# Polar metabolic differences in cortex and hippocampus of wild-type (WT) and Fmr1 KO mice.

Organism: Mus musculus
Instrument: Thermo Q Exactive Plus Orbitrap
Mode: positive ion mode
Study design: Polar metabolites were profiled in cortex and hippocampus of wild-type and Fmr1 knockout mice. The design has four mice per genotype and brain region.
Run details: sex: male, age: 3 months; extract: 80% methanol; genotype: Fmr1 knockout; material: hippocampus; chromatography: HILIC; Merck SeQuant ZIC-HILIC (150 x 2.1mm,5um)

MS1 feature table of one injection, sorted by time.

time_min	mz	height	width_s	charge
9.00	239.149	1.5e5	18	-
9.02	85.029	4.1e5	27	-
9.02	706.511	2.3e5	29	-
9.02	84.048	2.3e5	17	-
9.02	76.040	2.3e5	17	-
9.02	336.140	2.0e5	17	-
9.02	340.027	1.8e5	30	-
9.02	101.035	1.6e5	6	-
9.04	215.154	4.1e5	13	-
9.04	95.061	2.9e5	24	-
9.04	157.074	2.7e5	17	-
9.04	148.042	2.0e5	23	-
9.07	705.939	2.6e5	30	-
9.07	242.126	2.1e5	13	-
9.07	70.066	1.9e5	28	-
9.07	755.141	1.7e5	11	-
9.07	107.049	1.4e5	100	-
9.07	164.128	1.2e5	11	-
9.07	81.045	1.1e5	9	-
9.09	113.071	5.7e5	17	-
9.09	224.103	3.5e5	17	-
9.09	706.225	3.1e5	37	-
9.09	450.018	3.1e5	24	-
9.09	843.645	2.6e5	11	-
9.09	689.047	2.6e5	19	-
9.09	115.087	2.1e5	18	-
9.09	284.053	1.7e5	23	-
9.09	114.055	1.6e5	26	-
9.09	264.039	1.6e5	17	-
9.09	237.164	1.4e5	156	-
9.09	345.140	1.3e5	11	-
9.09	508.170	1.3e5	17	-
9.11	116.071	5.3e5	24	-
9.11	93.045	3.4e5	18	-
9.11	689.124	2.6e5	23	-
9.11	98.060	2.6e5	18	-
9.11	759.229	2.4e5	9	-
9.11	746.465	2.1e5	17	-
9.11	134.050	1.9e5	16	-
9.11	203.048	1.6e5	23	-
9.11	960.830	1.3e5	10	-
9.11	219.097	1.1e5	14	-
9.14	617.697	2.4e5	46	-
9.14	759.130	2.2e5	7	-
9.14	388.342	1.5e5	156	-
9.14	323.002	1.2e5	9	-
9.16	689.201	3.5e5	11	-
9.16	746.301	3.2e5	16	-
9.16	173.021	3.2e5	17	-
9.16	271.103	2.6e5	21	-
9.16	378.070	2.3e5	14	-
9.16	188.055	2.2e5	17	-
9.16	116.107	1.0e5	52	-
9.16	134.081	8.4e4	7	-
9.19	706.082	4.0e5	23	-
9.19	798.978	3.7e5	14	-
9.19	458.080	2.4e5	11	-
9.19	245.061	1.8e5	14	-
9.19	422.105	1.8e5	14	-
9.19	630.071	1.3e5	17	-
9.21	138.055	6.2e5	21	-
9.21	617.822	4.9e5	30	2
9.21	310.113	3.0e5	16	-
9.21	408.090	2.4e5	11	-
9.21	282.118	2.3e5	17	-
9.21	215.102	2.0e5	19	-
9.21	511.096	1.5e5	16	-
9.21	360.060	1.3e5	13	-
9.21	262.092	1.1e5	11	-
9.21	239.148	1.0e5	56	-
9.23	212.043	4.7e5	21	-
9.23	113.000	3.3e5	17	-
9.23	249.063	2.5e5	20	-
9.23	270.100	2.2e5	16	-
9.23	292.102	1.8e5	16	-
9.23	274.092	1.5e5	20	-
9.23	187.001	1.2e5	30	-
9.23	162.022	8.8e4	13	-
9.26	297.034	2.3e5	13	-
9.26	706.368	2.3e5	45	-
9.26	168.065	1.3e5	16	-
9.28	618.198	4.8e5	42	-
9.28	245.113	4.3e5	17	-
9.28	205.082	3.8e5	14	-
9.28	615.154	2.3e5	23	-
9.28	405.009	1.6e5	14	-
9.28	96.045	1.4e5	55	-
9.28	609.092	1.4e5	17	-
9.28	150.027	1.3e5	52	-
9.28	100.022	1.3e5	22	-
9.31	347.025	1.3e5	16	-
9.31	213.016	8.5e4	10	-
9.33	97.029	4.1e5	43	-
9.33	225.131	1.8e5	158	-
9.33	132.089	8.9e4	39	-
9.35	114.111	1.4e5	66	-
9.35	690.302	1.4e5	12	-
9.35	689.280	1.1e5	12	-
9.35	171.005	9.2e4	9	-
9.35	118.065	8.9e4	38	-
9.35	125.038	8.1e4	9	-
9.35	164.128	7.4e4	9	-
9.38	97.076	1.7e5	73	-
9.38	234.077	1.5e5	17	-
9.38	759.031	1.3e5	20	-
9.38	214.099	1.1e5	68	-
9.38	416.071	9.4e4	7	-
9.38	97.992	9.4e4	23	-
9.40	759.232	2.0e5	13	-
9.40	259.129	1.1e5	16	-
9.40	84.081	9.7e4	39	-
9.43	130.086	8.0e4	15	-
9.43	111.044	6.8e4	19	-
9.45	262.103	3.0e5	26	-
9.45	148.071	2.0e5	16	-
9.45	371.036	2.0e5	17	-
9.45	799.349	1.9e5	13	-
9.45	191.066	1.9e5	19	-
9.45	343.012	1.4e5	13	-
9.45	184.181	7.5e4	16	-
9.47	220.004	2.9e5	19	-
9.47	759.081	1.9e5	12	-
9.47	759.280	1.7e5	10	-
9.47	843.476	1.3e5	20	-
9.47	843.311	1.3e5	10	-
9.47	205.022	1.1e5	12	-
9.47	98.097	1.0e5	53	-
9.47	353.114	9.1e4	12	-
9.50	164.008	5.2e5	22	-
9.50	305.027	2.3e5	19	-
9.50	799.032	1.7e5	14	-
9.50	175.083	1.0e5	15	-
9.50	631.093	8.5e4	10	-
9.52	799.086	1.5e5	9	-
9.52	772.943	9.3e4	10	-
9.52	330.129	9.1e4	19	-
9.52	213.094	7.9e4	15	-
9.55	215.154	4.9e5	6	-
9.55	185.111	4.8e5	14	-
9.55	235.092	2.5e5	25	-
9.55	424.064	2.0e5	14	-
9.55	759.331	1.5e5	14	-
9.55	723.029	1.4e5	13	-
9.55	689.123	9.4e4	12	-
9.55	690.347	9.3e4	12	-
9.57	799.244	1.2e5	13	-
9.57	187.071	8.5e4	10	-
9.57	809.197	8.5e4	17	-
9.57	89.071	7.0e4	25	-
9.57	589.029	6.9e4	6	-
9.60	247.129	3.5e5	19	-
9.60	124.059	1.5e5	143	-
9.60	120.966	1.2e5	23	-
9.60	892.976	1.1e5	12	-
9.60	422.978	1.0e5	14	-
9.60	688.138	9.3e4	22	-
9.60	205.086	8.4e4	38	-
9.62	384.150	2.1e5	16	-
9.62	799.190	2.1e5	20	-
9.62	746.466	1.5e5	16	-
9.62	299.970	1.4e5	16	-
9.62	545.987	1.4e5	13	-
9.64	338.076	2.7e5	16	-
9.64	702.675	1.8e5	17	-
9.67	276.084	1.6e5	16	-
9.67	221.077	1.3e5	16	-
9.67	379.936	1.3e5	13	-
9.67	384.115	1.3e5	26	-
9.67	293.098	9.7e4	23	-
9.69	502.945	2.2e5	10	-
9.69	828.756	1.0e5	19	-
9.69	341.074	9.2e4	12	-
9.72	158.951	8.4e4	16	-
9.72	161.980	7.4e4	10	-
9.72	213.016	7.1e4	7	-
9.72	219.097	6.7e4	14	-
9.74	176.961	5.7e5	23	-
9.74	459.902	3.1e5	14	-
9.74	144.102	2.0e5	32	-
9.74	103.956	1.3e5	14	-
9.74	248.088	1.2e5	19	-
9.74	481.884	1.0e5	7	-
9.74	241.049	9.8e4	19	-
9.74	124.087	8.7e4	46	-
9.74	177.958	6.4e4	16	-
9.74	144.138	5.2e4	12	-
9.76	285.121	3.7e5	30	-
9.76	146.980	3.3e5	16	-
9.76	688.971	1.3e5	7	-
9.76	688.894	1.3e5	14	-
9.76	129.055	1.3e5	70	-
9.76	259.957	7.9e4	14	-
9.76	324.217	6.2e4	16	-
9.79	112.051	5.4e5	33	-
9.79	256.928	2.6e5	24	-
9.79	268.103	2.1e5	26	-
9.79	203.007	1.7e5	30	-
9.79	813.465	1.5e5	14	-
9.79	241.154	7.5e4	17	-
9.79	286.958	6.9e4	19	-
9.79	125.071	6.8e4	14	-
9.79	212.105	5.8e4	7	-
9.81	416.860	4.5e5	16	-
9.81	336.894	2.9e5	19	-
9.81	335.073	2.5e5	17	-
9.81	735.800	1.2e5	14	3
9.81	325.062	1.0e5	20	-
9.81	305.134	7.9e4	16	-
9.84	736.040	1.8e5	19	-
9.84	772.789	1.5e5	13	-
9.84	134.027	8.9e4	14	-
9.84	109.029	7.6e4	14	-
9.84	279.101	6.9e4	14	-
9.86	438.842	1.4e5	13	-
9.86	414.884	9.6e4	16	-
9.86	279.093	8.2e4	40	-
9.88	689.048	1.7e5	6	-
9.88	280.162	8.0e4	23	-
9.91	216.087	2.4e5	19	-
9.91	309.075	8.1e4	14	-
9.93	437.133	3.1e5	23	-
9.93	75.100	1.9e5	150	-
9.93	243.026	1.3e5	23	-
9.93	329.074	1.2e5	22	-
9.96	671.993	1.5e5	13	-
9.96	759.128	1.0e5	10	-
9.96	284.961	8.2e4	38	-
9.98	813.253	1.2e5	14	-
10.00	828.255	5.2e5	45	-
10.00	772.839	3.7e5	11	-
10.00	735.991	3.3e5	27	-
10.00	529.971	2.2e5	23	-
10.00	212.091	1.7e5	47	-
10.00	261.200	1.6e5	14	-
10.00	200.184	1.3e5	69	-
10.00	219.005	1.0e5	14	-
10.00	273.037	9.3e4	10	-
10.00	212.084	9.0e4	49	-
10.03	316.079	5.5e5	16	-
10.03	621.819	2.7e5	22	-
10.03	191.066	1.4e5	20	-
10.05	621.945	2.8e5	6	-
10.05	672.169	2.1e5	10	-
10.05	813.517	1.9e5	20	-
10.05	828.756	1.8e5	33	-
10.08	702.538	3.5e5	13	-
10.08	562.154	2.6e5	17	-
10.08	828.589	2.6e5	36	-
10.08	176.037	2.6e5	16	-
10.10	104.096	5.0e5	10	-
10.10	104.113	4.3e5	17	-
10.10	621.068	4.0e5	32	-
10.10	702.402	2.8e5	19	-
10.10	813.306	1.8e5	27	-
10.10	244.066	1.6e5	16	-
10.10	190.107	1.5e5	142	-
10.12	214.091	5.5e5	136	-
10.12	104.112	4.7e5	21	-
10.12	104.117	3.5e5	13	-
10.12	689.127	2.2e5	13	-
10.15	104.101	3.5e5	7	-
10.15	200.201	1.3e5	153	-
10.15	152.071	1.2e5	26	-
10.17	736.040	5.9e5	10	-
10.17	772.891	4.0e5	7	-
10.17	422.036	3.6e5	23	-
10.17	122.081	3.0e5	126	-
10.17	772.589	2.7e5	7	-
10.17	933.829	2.1e5	6	-
10.17	122.071	1.5e5	46	-
10.19	709.647	5.6e5	29	1
10.19	772.540	2.5e5	10	-
10.19	584.089	2.5e5	20	-
10.19	767.220	2.1e5	13	-
10.22	291.130	6.0e5	19	-
10.22	710.507	5.3e5	47	-
10.22	735.897	4.4e5	10	-
10.22	736.087	2.7e5	30	-
10.22	103.062	1.7e5	23	-
10.24	105.104	6.3e5	21	-
10.24	735.848	3.8e5	17	-
10.24	735.799	3.7e5	13	3
10.24	702.493	3.6e5	23	-
10.24	702.630	2.5e5	16	-
10.24	672.167	2.2e5	11	-
10.27	621.694	5.6e5	50	-
10.27	86.097	5.5e5	14	-
10.27	827.921	4.3e5	49	2
10.27	772.640	3.8e5	16	-
10.27	813.358	3.0e5	7	-
10.27	736.230	2.6e5	11	-
10.27	702.674	2.5e5	36	-
10.27	908.810	2.2e5	7	-
10.27	744.082	1.9e5	20	-
10.27	141.139	1.3e5	77	-
10.27	128.071	1.2e5	52	-
10.29	993.503	1.5e5	10	-
10.29	135.030	1.3e5	10	-
10.29	205.118	1.2e5	6	-
10.31	702.584	4.0e5	16	-
10.31	408.161	3.8e5	27	-
10.31	735.945	3.1e5	27	-
10.31	265.112	2.9e5	30	-
10.31	672.037	1.6e5	32	-
10.31	102.092	1.6e5	83	-
10.31	475.203	9.9e4	14	-
10.34	621.945	2.5e5	16	-
10.34	827.753	2.5e5	43	-
10.34	813.251	1.6e5	13	-
10.34	200.184	1.2e5	71	-
10.34	346.125	1.0e5	13	-
10.34	171.138	8.9e4	67	-
10.36	386.047	4.2e5	20	-
10.36	727.122	2.1e5	16	-
10.36	668.156	1.9e5	20	-
10.36	933.611	1.6e5	19	-
10.36	305.080	1.3e5	17	-
10.36	442.042	1.2e5	16	-
10.36	288.091	1.1e5	13	-
10.39	427.095	1.6e5	14	-
10.39	736.183	1.5e5	12	-
10.39	100.076	1.1e5	67	-
10.39	284.053	1.1e5	12	-
10.39	329.084	1.0e5	12	-
10.39	279.093	1.0e5	65	-
10.39	509.154	8.8e4	10	-
10.41	158.045	6.0e5	20	-
10.41	102.055	4.8e5	29	-
10.41	90.055	4.0e5	6	-
10.41	241.082	3.6e5	19	-
10.41	131.053	2.1e5	26	-
10.41	672.124	1.6e5	17	-
10.41	537.099	1.4e5	14	-
10.41	137.046	1.2e5	42	-
10.41	392.166	1.2e5	10	-
10.41	98.097	1.2e5	73	-
10.41	206.152	1.1e5	17	-
10.43	263.087	4.4e5	25	-
10.43	269.077	3.8e5	22	-
10.43	672.080	1.8e5	13	-
10.43	245.077	1.6e5	14	-
10.43	617.823	1.4e5	16	-
10.43	127.039	1.0e5	12	-
10.46	344.057	1.5e5	20	-
10.46	140.995	1.2e5	17	-
10.46	404.202	1.1e5	10	-
10.46	150.027	1.1e5	70	-
10.46	378.186	9.1e4	10	-
10.46	278.063	7.7e4	10	-
10.48	243.074	3.2e5	22	-
10.48	702.447	2.5e5	9	-
10.48	130.086	1.1e5	30	-
10.48	112.112	8.4e4	61	-
10.51	187.000	2.2e5	20	-
10.51	702.400	1.8e5	13	-
10.51	617.948	1.3e5	23	-
10.51	243.026	1.1e5	17	-
10.51	118.065	7.9e4	61	-
10.53	148.097	9.2e4	44	-
10.53	124.087	8.3e4	42	-
10.53	132.089	7.4e4	58	-
10.55	95.061	1.1e5	60	-
10.55	114.128	7.5e4	6	-
10.55	208.982	6.9e4	6	-
10.58	283.019	2.8e5	23	-
10.60	667.083	2.7e5	23	-
10.60	291.082	1.6e5	15	-
10.60	336.140	1.2e5	17	-
10.60	120.089	7.8e4	54	-
10.60	107.071	6.6e4	19	-
10.60	172.170	5.8e4	16	-
10.63	262.139	1.4e5	15	-
10.63	702.765	1.1e5	10	-
10.63	142.948	8.2e4	22	-
10.63	313.064	7.5e4	10	-
10.63	166.086	6.4e4	13	-
10.65	107.049	1.2e5	73	-
10.65	290.146	1.1e5	13	-
10.68	269.211	9.4e4	70	-
10.68	131.118	9.0e4	64	-
10.68	286.958	7.5e4	35	-
10.68	96.045	6.5e4	35	-
10.70	377.001	1.7e5	19	-
10.70	772.892	1.6e5	15	-
10.70	301.152	1.1e5	17	-
10.70	83.086	6.3e4	16	-
10.75	126.022	1.1e5	16	-
10.75	428.275	7.3e4	35	-
10.77	194.085	2.1e5	144	-
10.80	484.117	1.5e5	16	-
10.80	214.099	9.1e4	36	-
10.82	669.079	9.1e4	19	-
10.85	934.055	2.1e5	15	-
10.85	102.128	1.2e5	76	-
10.85	101.060	8.6e4	58	-
10.85	129.139	7.5e4	16	-
10.85	250.051	7.2e4	16	-
10.85	212.085	7.0e4	38	-
10.85	248.076	6.7e4	6	-
10.85	134.118	6.5e4	20	-
